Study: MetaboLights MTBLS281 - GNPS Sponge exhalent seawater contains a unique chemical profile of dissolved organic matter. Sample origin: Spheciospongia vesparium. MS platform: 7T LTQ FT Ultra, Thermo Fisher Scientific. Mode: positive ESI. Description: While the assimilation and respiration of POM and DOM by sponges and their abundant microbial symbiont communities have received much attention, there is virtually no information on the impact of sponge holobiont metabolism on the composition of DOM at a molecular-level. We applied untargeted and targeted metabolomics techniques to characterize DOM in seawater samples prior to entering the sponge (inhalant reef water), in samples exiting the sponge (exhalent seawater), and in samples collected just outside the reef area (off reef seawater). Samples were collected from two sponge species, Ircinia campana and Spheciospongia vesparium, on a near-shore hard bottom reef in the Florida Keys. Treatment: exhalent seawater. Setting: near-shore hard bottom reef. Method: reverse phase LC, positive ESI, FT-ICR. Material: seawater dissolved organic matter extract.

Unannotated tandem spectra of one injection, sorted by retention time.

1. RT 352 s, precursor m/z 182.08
149.9890, 100.0
164.0436, 71.1
139.9899, 48.0
154.1464, 40.3
136.0878, 22.2
121.8756, 15.0
164.9630, 14.4
126.0663, 9.9
123.0469, 8.9
111.9795, 7.1
124.0040, 6.9
136.9476, 6.4
140.9875, 4.1
98.1016, 3.8
109.9053, 3.5
138.0202, 3.3
139.1100, 2.5
107.9723, 2.5

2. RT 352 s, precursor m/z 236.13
218.0635, 100.0
190.0260, 17.1
194.1106, 15.6
208.0100, 12.9
176.0258, 12.2
218.9924, 10.5
204.0359, 10.1
175.1411, 10.0
174.1155, 7.5
180.1133, 7.4
192.0824, 7.0
178.0535, 6.9
191.0025, 6.7
226.8778, 4.6
193.0364, 4.1
221.0996, 3.4
199.9522, 3.3
179.0178, 3.1

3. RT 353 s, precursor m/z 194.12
176.0036, 100.0
152.0392, 56.8
166.0634, 45.3
148.1026, 22.1
176.9631, 18.9
152.8039, 15.7
138.0258, 12.7
149.1019, 11.9
135.0096, 10.4
126.0460, 9.3
136.0612, 8.5
162.0905, 8.4
150.0590, 7.9
134.0544, 7.4
124.0280, 7.3
137.0672, 6.5
150.9896, 5.7
111.9927, 5.7

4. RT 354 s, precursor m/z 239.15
133.0228, 100.0
88.9026, 39.6
220.9715, 35.4
176.9927, 26.2
195.1061, 15.8
150.9362, 8.9
211.0598, 7.2
193.1515, 6.0
197.0401, 3.9
222.0066, 3.9
203.0796, 2.5
181.1098, 2.4
164.9457, 2.3
179.1077, 2.1
182.9865, 2.0
206.9549, 2.0
163.0072, 2.0
209.1258, 1.7

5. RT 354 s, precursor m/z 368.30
130.0834, 100.0
350.0862, 43.6
351.0455, 16.7
332.0505, 5.7
323.2037, 4.7
322.1086, 4.7
349.2456, 3.7
358.9636, 3.4
324.1408, 3.1
332.9910, 3.0
309.2662, 2.9
325.1953, 2.8
307.0542, 2.6
306.1757, 2.6
304.1131, 2.3
289.2409, 1.7
305.2419, 1.7
335.9154, 1.6

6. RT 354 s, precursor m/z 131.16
74.9711, 100.0
73.9519, 92.9
57.9031, 15.9
56.9297, 14.2
113.9826, 8.1
89.9621, 4.1
84.9727, 3.7

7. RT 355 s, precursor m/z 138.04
95.9042, 100.0
109.9224, 87.9
119.8869, 15.4
82.0516, 10.3
120.9944, 7.7
68.9590, 5.6
97.1111, 3.5
111.1465, 2.9
95.0207, 1.7
106.0163, 1.2
109.1103, 1.1

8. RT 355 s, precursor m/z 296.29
131.0730, 100.0
130.0798, 99.8
278.0958, 77.1
163.9556, 37.5
279.1396, 24.5
252.1063, 10.1
251.0304, 9.1
260.2151, 8.6
250.1445, 8.1
232.0354, 6.1
254.1434, 5.7
268.1715, 5.5
233.0614, 5.1
236.1701, 4.9
261.0097, 4.2
240.1608, 4.1
286.8445, 4.1
265.0103, 3.4

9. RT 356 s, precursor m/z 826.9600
808.1618, 100.0
808.7592, 76.5
809.3635, 55.9
447.1856, 47.4
817.4587, 41.8
810.4765, 35.6
709.3286, 35.3
705.1981, 34.2
782.4434, 30.5
726.9528, 28.2
324.2698, 27.2
580.8875, 25.3
518.1752, 25.2
772.2763, 23.0
784.0943, 22.3
777.2546, 21.8
676.7609, 21.4
521.3807, 20.8

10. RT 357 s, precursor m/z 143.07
124.9603, 100.0
110.9696, 63.0
96.9500, 30.8
114.8936, 20.5
100.9202, 11.5
82.9802, 7.7
126.0267, 6.1
102.0643, 5.0
86.9668, 4.8
100.0758, 4.6
107.0779, 4.5
97.9599, 2.8
70.9230, 2.7
99.1015, 2.7
84.9614, 2.0
66.9192, 1.9
111.9799, 1.8
113.0055, 1.6

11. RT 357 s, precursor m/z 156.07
113.9357, 100.0
137.9407, 34.5
127.9758, 26.7
109.9770, 5.1
124.0389, 4.3
139.0275, 4.1
110.9663, 3.2
95.9664, 2.9
96.9134, 1.9
85.9299, 1.7
83.9971, 1.4
97.9839, 1.3
111.9985, 1.2
100.0376, 1.2
57.9096, 1.2
126.9939, 1.1
114.9919, 1.1

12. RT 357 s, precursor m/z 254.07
236.0777, 100.0
101.9476, 51.1
179.9799, 38.7
235.1417, 36.3
161.9492, 18.3
237.0755, 17.5
148.0658, 15.6
226.1038, 15.2
87.9424, 12.0
208.0222, 11.6
210.1668, 9.0
209.0688, 8.8
194.2141, 8.8
225.1123, 8.8
212.0611, 7.9
218.1283, 7.4
84.0870, 6.8
170.0813, 6.5

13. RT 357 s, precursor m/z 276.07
258.0750, 100.0
248.1275, 21.0
257.0989, 17.6
230.1466, 17.5
232.1224, 16.6
259.0735, 14.1
234.0810, 13.3
216.9745, 9.3
216.1205, 9.1
231.0812, 8.7
214.0460, 5.4
215.1579, 5.2
202.1152, 5.1
244.2183, 5.0
201.1838, 4.9
194.0807, 4.7
241.0726, 4.5
220.1055, 4.0

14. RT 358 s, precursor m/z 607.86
590.1866, 100.0
589.0605, 98.9
571.2648, 24.8
572.8934, 21.5
564.0602, 17.0
563.3026, 14.7
571.9661, 13.4
591.0546, 12.5
546.1711, 11.3
527.9713, 9.5
415.3870, 8.1
599.1315, 7.0
562.0996, 6.9
578.3951, 6.8
547.8422, 6.3
543.1371, 6.2
580.0884, 5.9
510.2609, 5.7

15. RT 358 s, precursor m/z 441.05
423.0348, 100.0
422.1801, 52.7
405.0625, 23.6
423.9772, 18.4
395.0983, 14.6
396.2173, 13.4
397.0706, 10.0
404.0097, 7.1
377.1456, 6.2
394.0924, 5.8
386.8697, 5.6
413.1562, 4.1
398.2427, 3.8
303.2426, 3.7
366.9886, 3.4
213.1048, 3.0
380.9363, 2.9
430.9902, 2.8

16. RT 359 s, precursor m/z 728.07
710.3197, 100.0
692.1174, 33.7
709.2221, 31.7
709.7762, 29.9
718.3305, 28.7
435.2308, 17.5
556.0213, 17.1
655.3575, 16.7
675.1718, 16.0
711.1344, 15.8
684.3269, 15.2
691.3588, 13.9
473.2302, 11.5
457.9036, 9.8
683.0936, 9.7
639.2750, 9.4
692.9411, 9.4
495.9458, 9.3

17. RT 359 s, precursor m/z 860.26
842.1459, 100.0
824.3212, 18.7
841.3720, 18.1
823.3932, 17.0
449.1649, 12.7
650.3326, 10.5
484.4687, 10.1
729.3282, 10.0
825.2388, 9.8
678.4704, 9.2
600.3575, 8.9
807.0950, 8.5
465.3227, 8.4
760.3661, 7.2
816.2406, 7.1
595.5654, 7.1
448.1837, 6.2
523.2427, 6.2

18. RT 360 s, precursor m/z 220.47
202.0359, 100.0
203.1074, 98.2
178.0263, 65.7
192.0422, 42.8
193.0212, 32.7
175.0746, 29.7
179.0407, 29.4
138.9297, 28.2
174.0601, 26.7
177.0456, 19.9
176.1444, 18.0
146.9162, 13.3
115.9567, 13.2
151.9192, 12.3
160.1244, 11.7
149.9665, 11.5
160.9951, 11.3
164.0619, 10.8

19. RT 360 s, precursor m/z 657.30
639.1559, 100.0
640.0334, 48.6
595.1501, 43.3
613.2846, 42.4
621.3649, 35.0
638.5587, 30.6
616.1905, 23.7
620.7494, 23.3
352.1772, 18.0
603.2394, 14.8
593.8868, 14.1
622.1108, 13.4
590.3196, 13.3
592.9553, 12.3
553.2562, 12.1
611.0144, 11.9
617.3287, 11.2
327.1510, 10.6

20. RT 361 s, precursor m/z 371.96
354.0653, 100.0
353.0468, 65.8
355.0778, 26.8
336.0553, 12.3
327.0823, 11.0
328.0398, 10.4
325.9960, 9.5
214.1248, 7.1
268.1523, 7.0
336.9593, 6.8
286.1957, 6.8
325.0215, 6.6
310.1447, 6.5
335.0576, 5.8
344.1621, 4.2
312.2336, 4.1
196.1253, 4.1
329.1056, 4.0

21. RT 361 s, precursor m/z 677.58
659.0359, 100.0
660.1749, 34.8
642.1320, 34.8
633.2886, 16.3
641.0940, 16.1
617.1972, 9.8
667.9875, 9.7
634.3965, 9.6
623.5025, 9.2
598.0541, 9.1
624.1875, 8.7
574.3228, 8.6
558.8588, 7.8
632.4169, 7.7
607.1060, 6.7
536.0770, 6.4
525.3353, 6.3
666.0659, 6.1

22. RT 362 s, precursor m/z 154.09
111.9111, 100.0
135.9791, 67.5
125.9971, 48.9
94.9927, 14.2
136.9039, 13.8
113.0071, 9.3
80.9891, 6.5
110.9605, 5.9
85.9516, 5.9
107.9643, 5.9
108.9380, 5.6
127.0151, 5.5
121.9419, 4.0
109.8628, 2.1
59.9753, 1.9
72.0718, 1.8
93.9706, 1.7
92.9154, 1.3

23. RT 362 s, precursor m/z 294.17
276.1062, 100.0
277.0627, 22.1
250.1706, 18.8
248.1120, 13.7
230.0910, 11.1
128.1644, 9.8
234.0533, 8.0
252.0921, 7.6
258.0790, 6.8
275.0955, 6.5
262.0888, 6.0
232.0519, 5.4
236.0811, 5.1
266.2376, 4.5
251.2031, 3.6
129.1649, 3.5
249.1897, 3.3
202.0554, 3.1

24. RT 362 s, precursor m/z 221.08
203.0636, 100.0
174.9447, 24.4
193.0676, 23.9
138.8931, 22.5
178.9986, 21.7
202.0568, 14.3
178.0926, 13.6
161.1153, 10.2
176.9961, 10.0
191.9834, 8.4
165.0607, 8.1
204.0755, 7.3
176.0542, 6.2
123.0611, 5.9
188.9353, 5.6
191.0545, 4.6
162.0902, 4.5
205.0146, 4.4

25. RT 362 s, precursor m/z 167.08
124.9581, 100.0
110.9578, 39.1
148.9755, 34.3
138.9908, 10.6
149.9964, 8.7
140.0556, 8.4
120.9496, 6.8
125.8951, 6.4
123.0438, 3.5
108.9591, 2.9
107.9981, 1.9
124.0820, 1.5
152.1149, 1.4
134.9193, 1.4
94.9962, 1.0
99.0030, 1.0

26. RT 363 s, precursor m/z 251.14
233.0756, 100.0
205.0589, 11.7
234.0681, 9.9
207.0616, 9.1
223.0978, 6.8
232.1154, 6.2
190.9432, 6.1
209.0687, 5.7
192.1560, 3.9
241.7318, 3.3
215.1424, 3.2
242.2353, 2.6
219.1058, 2.5
195.0588, 2.4
208.1685, 2.3
206.0291, 2.1
189.1247, 2.0
204.2240, 1.9

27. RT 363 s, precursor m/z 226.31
208.0428, 100.0
197.9807, 18.9
209.1861, 17.8
184.0566, 13.4
180.0657, 10.8
194.1116, 10.3
170.1931, 10.1
165.9934, 9.4
196.0534, 6.6
190.1731, 6.2
151.9237, 6.1
149.9957, 6.0
199.1194, 5.4
182.2033, 5.3
163.0774, 4.9
216.7488, 4.8
138.1109, 4.2
185.0033, 3.9

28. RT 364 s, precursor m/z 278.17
260.0907, 100.0
232.1101, 31.2
261.0324, 25.5
235.0458, 16.9
250.1465, 11.8
218.0402, 10.8
236.1761, 9.4
174.1321, 9.0
234.0699, 9.0
246.0242, 8.8
217.1640, 8.3
233.0393, 8.3
204.0426, 5.7
216.0773, 5.6
242.9439, 4.5
204.9742, 4.4
201.8995, 4.4
219.0417, 4.4

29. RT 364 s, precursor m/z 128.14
110.9569, 100.0
109.8890, 47.7
85.9516, 44.5
82.9408, 32.1
99.8999, 22.3
71.9844, 13.9
83.9605, 7.4
82.0766, 7.0
101.0229, 7.0
84.9635, 6.0
74.0011, 6.0
87.0982, 5.0
98.9654, 4.9
95.9882, 1.8
58.0726, 1.7
98.0947, 1.5
67.0503, 1.4
55.0822, 1.3

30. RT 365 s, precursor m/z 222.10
148.0055, 100.0
204.0604, 35.4
88.0022, 25.7
129.9440, 14.0
179.9719, 8.9
203.0948, 7.2
116.0187, 6.5
161.9934, 5.3
178.0377, 4.0
146.8838, 3.3
101.9302, 2.9
158.0009, 2.9
176.0520, 2.6
194.0722, 2.1
69.8868, 2.0
144.0690, 1.6
104.9327, 1.3
164.1046, 1.3

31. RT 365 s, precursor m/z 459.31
441.0558, 100.0
442.1312, 70.6
423.1703, 30.8
415.2949, 15.6
424.0190, 15.0
397.1212, 11.0
416.3074, 10.8
413.1212, 10.8
414.0692, 8.7
373.1842, 6.5
443.1180, 6.1
387.3085, 5.8
428.2983, 5.4
288.1745, 4.8
398.2000, 4.5
449.7701, 4.4
394.8029, 4.1
400.1886, 3.8

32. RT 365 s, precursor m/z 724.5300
706.2472, 100.0
688.2531, 36.5
689.1021, 22.8
707.3254, 20.3
677.9978, 18.5
629.6251, 16.3
680.3239, 12.5
636.9742, 12.5
564.2438, 9.3
715.9961, 7.6
583.9863, 7.2
684.5301, 6.8
599.9916, 6.6
639.1328, 6.2
382.9896, 6.0
671.2321, 5.7
702.2203, 5.6
440.5160, 5.5

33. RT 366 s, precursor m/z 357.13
339.1089, 100.0
338.1669, 25.7
340.0255, 23.8
320.9673, 12.3
311.0942, 11.6
313.0365, 7.2
312.1449, 6.6
296.1290, 5.0
297.1667, 4.9
329.0605, 4.8
320.2310, 4.2
269.9626, 3.8
322.1812, 3.4
295.2250, 3.3
244.1687, 3.3
283.2928, 3.0
315.2984, 2.9
285.0948, 2.9

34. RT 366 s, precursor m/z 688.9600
670.1555, 100.0
671.0853, 83.6
644.1968, 31.3
679.6746, 20.2
652.1028, 17.1
645.1331, 13.7
652.9377, 12.9
643.2126, 9.9
671.7822, 9.0
668.4509, 8.9
658.1417, 7.5
614.9363, 7.2
600.4299, 6.7
608.1476, 5.9
495.5593, 5.9
624.9374, 5.9
653.5867, 5.7
656.3069, 5.6

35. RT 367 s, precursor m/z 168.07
125.9493, 100.0
149.9367, 36.3
139.9865, 7.0
151.0174, 4.5
124.0293, 3.3
97.9122, 2.7
83.9846, 2.5
126.9221, 2.3
94.9562, 1.9
125.0574, 1.8
138.0633, 1.5
108.0843, 1.4
112.0205, 1.3
121.9987, 1.3

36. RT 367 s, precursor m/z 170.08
151.9898, 100.0
127.9352, 99.3
109.9119, 20.3
141.9794, 17.8
124.0353, 8.4
152.9758, 7.9
138.0980, 4.4
128.8501, 3.1
111.8550, 2.8
125.9335, 2.8
59.9693, 2.3
113.9855, 2.2
98.0202, 2.2
99.8552, 1.9
81.9673, 1.8
97.0930, 1.7
96.0194, 1.7
124.9635, 1.5

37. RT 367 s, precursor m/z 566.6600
548.1003, 100.0
549.1347, 50.0
530.2571, 23.4
531.1450, 16.3
522.1722, 13.5
505.1635, 9.8
523.1797, 8.8
504.1377, 8.7
520.0910, 7.4
531.7301, 6.0
487.0060, 5.9
521.2608, 5.7
550.0911, 5.2
512.9044, 4.8
348.0061, 4.4
502.1783, 4.2
463.0443, 4.1
557.5374, 4.0

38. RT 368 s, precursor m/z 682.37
664.0871, 100.0
665.1531, 54.2
646.3476, 33.9
655.3167, 18.1
638.2194, 15.2
673.5930, 14.1
672.7372, 12.6
637.0300, 10.5
442.0064, 8.6
647.2275, 8.2
621.4263, 8.0
506.3243, 7.6
586.8901, 7.5
504.9810, 6.6
620.2234, 6.2
548.4157, 6.0
503.4923, 5.9
636.2279, 5.7

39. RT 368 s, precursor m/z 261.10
131.9798, 100.0
243.0750, 83.4
219.0585, 62.7
244.0723, 34.3
215.1564, 23.8
85.9440, 22.1
242.1090, 17.5
217.0288, 13.9
198.1069, 10.5
216.1040, 9.5
233.1557, 8.2
232.1718, 8.0
218.0117, 6.2
229.0634, 6.0
201.0948, 5.5
177.0463, 5.2
214.0984, 4.9
200.0117, 4.4

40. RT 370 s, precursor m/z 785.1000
766.1392, 100.0
741.4521, 95.0
766.9543, 94.3
749.2119, 49.1
770.5645, 25.2
722.4029, 25.1
767.5174, 22.4
588.9669, 18.8
710.3821, 18.7
439.5022, 18.3
550.2511, 16.7
373.1642, 16.3
490.3072, 14.7
721.6121, 14.4
731.0413, 13.7
506.5758, 13.4
522.4284, 13.0
665.9305, 12.8

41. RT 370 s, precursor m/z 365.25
347.0576, 100.0
348.1411, 53.1
319.1355, 18.6
321.1982, 16.9
320.0973, 14.9
329.1351, 13.1
303.2499, 9.5
330.1939, 9.3
346.1944, 8.5
322.0559, 7.7
306.1541, 7.5
305.1597, 4.6
355.6924, 4.1
323.1573, 4.1
292.2689, 3.6
264.9160, 3.5
220.9849, 3.4
258.0763, 3.3

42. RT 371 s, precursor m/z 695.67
677.0094, 100.0
678.1320, 74.1
658.9691, 21.3
651.3433, 18.8
607.1158, 16.3
686.6093, 14.7
634.3141, 12.4
652.0036, 11.5
649.2318, 10.4
559.6569, 9.5
499.2923, 7.6
514.9036, 7.2
546.0800, 7.1
467.2620, 6.4
666.3082, 6.2
615.3457, 6.0
566.2267, 5.8
614.1636, 5.6

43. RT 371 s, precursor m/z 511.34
493.0520, 100.0
494.0750, 54.6
467.0484, 20.2
474.9438, 17.6
449.2608, 9.5
452.1954, 8.9
468.0265, 6.9
475.9938, 5.4
466.1680, 4.5
456.9771, 4.4
494.7729, 4.0
431.2454, 3.0
464.4636, 3.0
492.3444, 3.0
406.1305, 3.0
483.2127, 2.9
480.3178, 2.8
447.2152, 2.7

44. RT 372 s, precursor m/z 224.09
150.0291, 100.0
148.0035, 99.5
206.0474, 90.1
148.9893, 58.5
87.9224, 54.5
205.1062, 40.9
129.9404, 16.8
178.1100, 14.5
181.9672, 13.2
164.0785, 11.9
131.9599, 11.7
207.0392, 11.4
196.0959, 9.6
88.9001, 9.4
163.0775, 9.1
131.0061, 7.7
180.0997, 7.1
179.1373, 6.8

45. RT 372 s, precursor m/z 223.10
148.0214, 100.0
87.9794, 33.0
204.0145, 31.6
205.0072, 19.2
149.0164, 18.9
129.9916, 17.4
179.9540, 7.3
161.9325, 4.7
116.0225, 4.3
146.8982, 3.5
88.9022, 3.5
162.9533, 3.0
180.9521, 2.7
131.0083, 2.6
158.1303, 2.4
104.9130, 2.2
195.0122, 2.1
178.0194, 1.9

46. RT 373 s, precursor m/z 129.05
110.9445, 100.0
82.9382, 42.4
96.9306, 28.0
86.9159, 26.9
111.9275, 23.3
100.9586, 19.7
102.0268, 9.4
87.8980, 7.8
67.0725, 4.4
86.0278, 4.3
84.0358, 3.3
109.9805, 2.9
71.9162, 2.6
99.9316, 1.6
68.9137, 1.5
57.0163, 1.5
85.1012, 1.5
72.9972, 1.3

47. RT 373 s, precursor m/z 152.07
109.9342, 100.0
82.8838, 56.1
134.0072, 44.0
110.9833, 26.2
124.0112, 21.8
135.0491, 16.6
109.0723, 7.2
96.0445, 7.2
82.0069, 4.9
97.0750, 3.4
125.0037, 3.1
129.0470, 2.2
106.8556, 2.1
122.0296, 2.0
88.9043, 1.9
107.9356, 1.7
80.9851, 1.6
54.9372, 1.5

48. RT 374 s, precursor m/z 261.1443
244.1829, 100.0
220.1553, 29.9
245.1406, 25.7
216.1636, 24.0
202.0031, 20.4
132.0135, 15.6
218.1086, 14.4
133.0693, 11.4
234.2231, 8.4
243.0584, 8.0
218.9926, 7.5
226.0607, 6.8
230.1258, 6.8
203.0344, 6.5
190.0409, 6.5
179.9757, 6.2
200.0464, 5.9
247.0697, 5.6

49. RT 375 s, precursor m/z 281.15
263.1171, 100.0
147.0549, 51.8
165.0088, 16.6
262.2601, 15.8
235.0242, 13.5
264.0992, 9.5
249.1803, 7.4
237.0405, 7.2
245.0735, 7.0
239.0938, 6.7
183.0823, 5.7
220.9759, 5.5
219.1601, 5.3
222.0628, 5.3
253.1022, 5.0
220.0744, 4.3
236.1483, 4.2
234.1245, 3.6

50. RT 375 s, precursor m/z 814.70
796.2466, 100.0
797.2393, 85.2
759.7045, 55.5
777.8035, 29.9
260.3205, 27.2
724.1960, 25.3
770.4813, 23.0
712.1257, 20.3
618.8919, 20.2
631.4197, 18.8
753.0590, 16.8
412.2970, 16.6
489.0728, 16.2
598.0034, 16.1
627.2083, 15.2
725.1205, 14.6
795.7210, 14.2
734.4894, 13.2

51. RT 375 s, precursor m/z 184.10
141.9389, 100.0
165.9535, 63.2
155.9628, 22.9
123.9793, 20.2
138.0478, 13.5
152.0456, 10.5
167.0238, 8.6
124.9464, 7.3
142.8862, 6.5
111.9698, 5.9
128.0597, 5.2
138.8815, 4.4
126.0647, 4.0
141.0316, 3.9
111.0049, 3.9
175.0009, 2.9
153.0066, 2.7
140.0985, 2.1

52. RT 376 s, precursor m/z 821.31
803.0272, 100.0
757.4643, 22.2
804.1107, 16.7
794.8154, 14.4
811.8423, 10.5
776.4685, 9.8
655.2038, 9.2
750.8158, 8.2
808.7103, 7.8
448.9581, 7.7
712.3475, 7.2
690.1818, 6.9
633.4292, 6.1
621.1539, 6.0
725.6443, 5.9
727.8920, 5.4
334.0942, 5.1
741.0562, 4.9

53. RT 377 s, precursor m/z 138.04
95.8709, 100.0
138.0439, 84.6
109.8871, 45.8
119.9046, 37.0
111.0519, 12.4
96.9118, 10.1
121.0625, 9.9
68.9221, 7.2
81.9279, 4.5
95.0634, 2.8
92.8899, 1.7
91.9600, 1.5
122.8893, 1.3
93.9210, 1.1

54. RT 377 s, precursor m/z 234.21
174.0639, 100.0
216.1000, 21.5
156.0675, 10.0
192.0519, 7.9
206.0871, 4.1
217.0272, 3.3
188.0049, 3.1
190.0562, 1.8
130.1262, 1.5
190.9410, 1.3
95.9541, 1.3
175.1413, 1.3
204.0820, 1.1
134.0555, 1.1
115.9013, 1.0

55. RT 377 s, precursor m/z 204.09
186.0110, 100.0
176.1561, 37.2
126.0627, 28.8
162.1257, 27.8
167.9960, 18.0
129.9485, 8.9
187.0383, 8.4
189.0690, 7.5
159.1362, 6.8
138.0626, 6.2
147.9968, 6.1
158.1100, 5.9
121.9769, 5.3
146.0278, 5.3
172.0077, 5.0
161.0915, 4.7
143.9637, 4.6
163.0215, 3.3

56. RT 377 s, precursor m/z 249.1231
231.0261, 100.0
231.9962, 13.8
203.0458, 12.0
207.0324, 11.1
204.9700, 11.1
230.1078, 7.8
221.0590, 7.5
206.0986, 6.2
204.0926, 6.1
189.1080, 5.1
217.0057, 4.2
189.9475, 3.3
186.1184, 2.8
175.1189, 2.6
187.2005, 2.6
213.0308, 1.8
177.0034, 1.8
222.1033, 1.6

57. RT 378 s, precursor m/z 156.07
72.9427, 100.0
156.0686, 80.5
113.9311, 59.2
137.9543, 23.0
128.0066, 15.6
74.0210, 8.0
109.9350, 3.0
138.9156, 2.7
111.0046, 2.6
123.9411, 1.5
97.0062, 1.1
95.9422, 1.1
113.1078, 1.1

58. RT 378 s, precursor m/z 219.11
187.9592, 100.0
131.9569, 31.2
201.0320, 29.4
177.0282, 19.5
191.0389, 9.0
173.0059, 8.3
129.9922, 6.8
201.9529, 4.9
175.0537, 4.8
175.9597, 4.5
158.9566, 4.1
190.0151, 3.4
174.0198, 3.1
199.9743, 2.7
162.9894, 2.7
160.0575, 2.6
148.9779, 2.3
189.0918, 2.2

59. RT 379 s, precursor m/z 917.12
898.2460, 100.0
899.1844, 86.5
877.0493, 68.0
712.9129, 46.4
872.9768, 29.3
855.3121, 22.5
719.6725, 21.0
836.3590, 20.9
822.4861, 20.6
330.1652, 19.0
853.8226, 16.4
502.9698, 15.7
334.3384, 15.1
760.3448, 14.4
783.5024, 13.7
739.1511, 12.8
798.3183, 11.5
843.2769, 8.6

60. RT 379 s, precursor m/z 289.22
271.1062, 100.0
230.1484, 31.5
198.1020, 31.4
272.1441, 28.4
244.1479, 18.8
245.1272, 17.5
113.9613, 15.0
243.0408, 12.9
261.1224, 12.1
229.0505, 11.6
247.0969, 10.2
176.0165, 9.5
253.2059, 6.9
246.1155, 6.2
231.0804, 6.2
211.9244, 5.5
228.2068, 5.5
260.1085, 5.3

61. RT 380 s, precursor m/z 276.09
258.1109, 100.0
257.1196, 29.0
230.0098, 19.6
232.0667, 18.8
248.1917, 18.7
258.9843, 13.3
216.1222, 12.4
246.1458, 8.1
217.9975, 8.1
240.1476, 7.9
231.1145, 6.7
202.1178, 6.6
214.1266, 6.4
229.0685, 5.8
244.0343, 5.5
234.1331, 5.5
217.0823, 4.4
206.1652, 4.3

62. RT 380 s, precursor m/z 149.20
121.0132, 100.0
130.8970, 79.2
106.9367, 47.6
121.9293, 30.8
126.9951, 30.4
132.1325, 19.2
140.0841, 15.6
127.9899, 10.3
108.0760, 8.8
93.0738, 8.3
88.9732, 7.7
105.0336, 7.3
119.0402, 6.6
133.9460, 5.5
117.0246, 5.4
86.9668, 5.4
116.0109, 4.5
132.9889, 3.7

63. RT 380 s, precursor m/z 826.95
808.1503, 100.0
809.1546, 67.3
783.2510, 23.5
537.2288, 21.2
791.0602, 18.1
782.3466, 17.1
790.1639, 15.7
692.3798, 15.3
754.5425, 13.8
764.4014, 12.9
691.1152, 12.6
527.3979, 11.2
392.1537, 11.0
496.0576, 10.2
755.0787, 9.7
792.2708, 9.4
345.3427, 9.1
659.1994, 8.9

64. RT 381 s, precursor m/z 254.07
236.0348, 100.0
101.9572, 31.4
235.1070, 30.2
179.1207, 21.3
179.9837, 18.8
208.0953, 17.7
237.0263, 11.0
194.0792, 9.5
226.0146, 9.1
222.1400, 8.5
212.0522, 8.4
195.2026, 8.2
162.0443, 7.7
147.9962, 7.5
209.1337, 7.4
207.1834, 7.1
225.0500, 5.7
170.0433, 5.3

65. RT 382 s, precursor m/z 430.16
412.0752, 100.0
385.1315, 58.2
413.0934, 24.7
315.1261, 13.4
394.9431, 5.1
384.1654, 5.0
386.1903, 4.5
411.2279, 4.4
394.2262, 4.4
402.1041, 4.3
367.0823, 3.4
368.2069, 3.0
366.3030, 1.2
392.8060, 1.2
368.9608, 1.2
387.1478, 1.1

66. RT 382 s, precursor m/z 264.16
246.1384, 100.0
215.1204, 36.2
218.0502, 4.7
247.1505, 4.4
220.1118, 4.2
244.2040, 3.1
222.0695, 2.5
204.2350, 2.5
236.1436, 2.4
232.1339, 2.4
228.1252, 1.9
190.0857, 1.6
203.0889, 1.5
202.2204, 1.5
220.9931, 1.4
205.1065, 1.4
178.1553, 1.3
229.1891, 1.2

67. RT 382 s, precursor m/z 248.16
230.1063, 100.0
206.0829, 47.1
202.1823, 19.6
220.1942, 18.4
231.0822, 17.7
188.0635, 13.2
203.1884, 8.3
204.1479, 7.3
189.1882, 6.3
216.1224, 6.3
192.1670, 5.5
233.1775, 4.9
190.1837, 4.5
138.1007, 4.5
161.9949, 4.0
165.9497, 3.9
176.1812, 3.9
186.1478, 3.8

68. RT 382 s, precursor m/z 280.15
262.1196, 100.0
262.9902, 12.9
234.1089, 12.3
236.0783, 8.7
248.0161, 8.2
220.0817, 7.2
243.9367, 5.3
235.0433, 4.5
218.1936, 4.2
261.1164, 3.9
252.0723, 3.2
216.0771, 3.2
205.9940, 3.1
219.1351, 2.8
238.0362, 2.8
231.1370, 2.8
222.0321, 2.7
202.1460, 2.1

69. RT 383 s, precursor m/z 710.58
692.1834, 100.0
693.0290, 80.3
674.9417, 58.8
666.2429, 44.6
667.3213, 43.4
702.3533, 27.6
693.9337, 25.6
656.2659, 24.5
701.7036, 23.1
679.7186, 17.5
663.4381, 16.4
674.1257, 15.2
337.4023, 15.2
360.0787, 14.9
531.1714, 14.7
630.1490, 13.7
650.1564, 13.4
681.6389, 13.2

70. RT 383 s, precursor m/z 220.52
202.0261, 100.0
203.0623, 89.7
178.0171, 41.2
179.0578, 30.4
192.0348, 28.2
193.0445, 25.2
175.0355, 24.3
138.9868, 23.1
177.0805, 23.0
189.0291, 21.3
174.1488, 19.3
176.0817, 16.3
204.1178, 14.7
161.0661, 12.7
152.0109, 11.3
165.1812, 9.6
164.0457, 9.5
138.0424, 9.2

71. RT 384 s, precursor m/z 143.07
124.9059, 100.0
111.0391, 30.5
96.9865, 30.4
101.8826, 23.5
114.9134, 13.4
126.1041, 12.7
101.1194, 8.7
85.9928, 8.6
82.9467, 7.0
98.8954, 5.8
71.0208, 5.6
113.8850, 4.8
97.9217, 4.4
87.0568, 4.1
99.9992, 3.3
61.0674, 2.8
59.9430, 2.5
84.9844, 2.4

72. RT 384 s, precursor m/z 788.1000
770.0972, 100.0
769.2404, 35.3
752.2841, 25.6
744.3640, 16.8
751.7105, 12.0
569.3663, 10.0
464.9936, 9.7
685.9040, 9.2
353.2989, 9.0
706.8677, 7.5
651.0151, 7.0
751.1207, 7.0
710.3943, 6.9
753.2964, 6.7
743.0649, 6.5
682.4545, 6.4
537.2533, 6.0
706.1148, 5.8

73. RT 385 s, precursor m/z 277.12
259.0585, 100.0
215.0712, 26.2
231.0205, 9.5
233.0159, 9.1
260.0317, 7.5
217.1109, 5.3
249.0612, 5.2
258.0972, 5.0
218.0597, 4.9
245.0859, 4.1
235.1287, 4.0
232.1470, 3.8
268.1662, 2.6
240.9502, 2.4
147.9839, 2.2
214.1175, 2.0
247.1530, 2.0
199.1470, 1.8

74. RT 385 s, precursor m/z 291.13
273.0781, 100.0
229.1127, 19.6
272.0613, 16.5
247.1012, 12.3
274.0450, 9.9
245.1010, 7.9
230.9933, 7.1
246.0710, 6.6
263.1599, 5.1
254.9903, 4.9
260.1146, 3.7
230.1017, 3.0
259.1693, 3.0
232.1086, 3.0
262.1243, 2.8
176.1021, 2.7
281.9812, 2.6
219.1224, 2.4
